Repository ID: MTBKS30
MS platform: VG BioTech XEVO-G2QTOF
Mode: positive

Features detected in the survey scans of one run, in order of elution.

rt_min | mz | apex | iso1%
6.02 | 1023.546 | 2.0e2 | -
6.02 | 217.122 | 1.8e2 | -
6.02 | 523.219 | 1.5e2 | -
6.04 | 312.115 | 3.7e2 | -
6.04 | 509.178 | 3.5e2 | -
6.04 | 432.231 | 3.1e2 | -
6.04 | 287.241 | 2.8e2 | -
6.04 | 650.311 | 2.6e2 | -
6.04 | 547.307 | 2.4e2 | -
6.06 | 175.110 | 4.7e2 | -
6.06 | 147.114 | 3.8e2 | -
6.06 | 413.210 | 2.6e2 | -
6.06 | 263.147 | 2.1e2 | -
6.06 | 987.486 | 2.0e2 | -
6.06 | 165.129 | 1.9e2 | -
6.06 | 583.240 | 1.9e2 | -
6.06 | 184.985 | 1.6e2 | -
6.06 | 588.338 | 1.4e2 | -
6.08 | 558.294 | 7.6e2 | -
6.08 | 546.319 | 2.9e2 | -
6.08 | 111.522 | 1.7e2 | -
6.10 | 147.117 | 3.0e2 | -
6.10 | 251.140 | 2.3e2 | -
6.10 | 110.019 | 2.2e2 | -
6.10 | 159.117 | 1.4e2 | -
6.13 | 158.961 | 7.3e2 | -
6.13 | 219.170 | 3.2e2 | -
6.13 | 701.306 | 2.8e2 | -
6.13 | 239.167 | 1.8e2 | -
6.13 | 237.190 | 1.6e2 | -
6.14 | 465.224 | 3.1e2 | -
6.14 | 145.101 | 2.4e2 | -
6.14 | 503.275 | 1.8e2 | -
6.15 | 532.323 | 8.6e2 | -
6.15 | 525.221 | 5.4e2 | 24
6.15 | 973.532 | 4.5e2 | -
6.15 | 415.231 | 3.1e2 | -
6.15 | 153.130 | 2.2e2 | -
6.15 | 565.219 | 2.2e2 | -
6.15 | 447.216 | 1.7e2 | -
6.16 | 467.243 | 8.6e2 | -
6.16 | 433.234 | 5.6e2 | -
6.16 | 656.279 | 2.8e2 | -
6.16 | 504.284 | 2.5e2 | -
6.16 | 527.237 | 1.3e2 | -
6.17 | 287.237 | 5.4e2 | -
6.17 | 505.229 | 4.7e2 | -
6.17 | 269.230 | 3.7e2 | -
6.17 | 221.190 | 3.5e2 | -
6.17 | 431.226 | 3.0e2 | -
6.17 | 109.102 | 2.1e2 | -
6.19 | 689.344 | 5.8e2 | -
6.19 | 461.326 | 4.1e2 | -
6.19 | 433.245 | 3.0e2 | -
6.19 | 130.967 | 1.8e2 | -
6.21 | 528.298 | 2.2e2 | -
6.21 | 442.297 | 2.1e2 | -
6.21 | 503.260 | 1.9e2 | -
6.21 | 1075.529 | 1.7e2 | -
6.21 | 169.974 | 1.6e2 | -
6.21 | 153.124 | 1.5e2 | -
6.21 | 602.313 | 1.4e2 | -
6.22 | 423.292 | 8.4e2 | -
6.22 | 535.231 | 7.7e2 | -
6.22 | 1055.492 | 4.9e2 | 53
6.22 | 1071.492 | 4.5e2 | -
6.22 | 455.280 | 4.1e2 | -
6.22 | 365.146 | 3.1e2 | -
6.22 | 533.209 | 2.4e2 | -
6.22 | 123.118 | 2.1e2 | -
6.22 | 169.980 | 1.9e2 | -
6.22 | 438.273 | 1.5e2 | -
6.23 | 533.220 | 8.4e2 | -
6.23 | 486.257 | 7.6e2 | -
6.23 | 1023.528 | 4.3e2 | -
6.23 | 515.219 | 1.5e2 | -
6.27 | 1137.472 | 7.7e2 | -
6.27 | 469.245 | 5.0e2 | -
6.27 | 525.213 | 5.0e2 | -
6.27 | 453.246 | 4.6e2 | -
6.27 | 515.208 | 3.7e2 | -
6.27 | 517.281 | 2.1e2 | -
6.27 | 607.185 | 2.1e2 | -
6.27 | 223.208 | 1.9e2 | -
6.27 | 130.005 | 1.5e2 | -
6.27 | 251.184 | 1.4e2 | -
6.28 | 553.247 | 3.8e2 | -
6.28 | 231.048 | 3.0e2 | -
6.28 | 1039.493 | 3.0e2 | -
6.28 | 607.200 | 2.4e2 | -
6.28 | 121.100 | 2.2e2 | -
6.28 | 149.134 | 1.7e2 | -
6.28 | 239.182 | 1.7e2 | -
6.28 | 169.124 | 1.6e2 | -
6.29 | 547.200 | 8.0e2 | -
6.29 | 363.129 | 4.3e2 | -
6.29 | 411.327 | 2.6e2 | -
6.29 | 113.096 | 1.9e2 | -
6.29 | 489.261 | 1.9e2 | -
6.29 | 163.148 | 1.7e2 | -
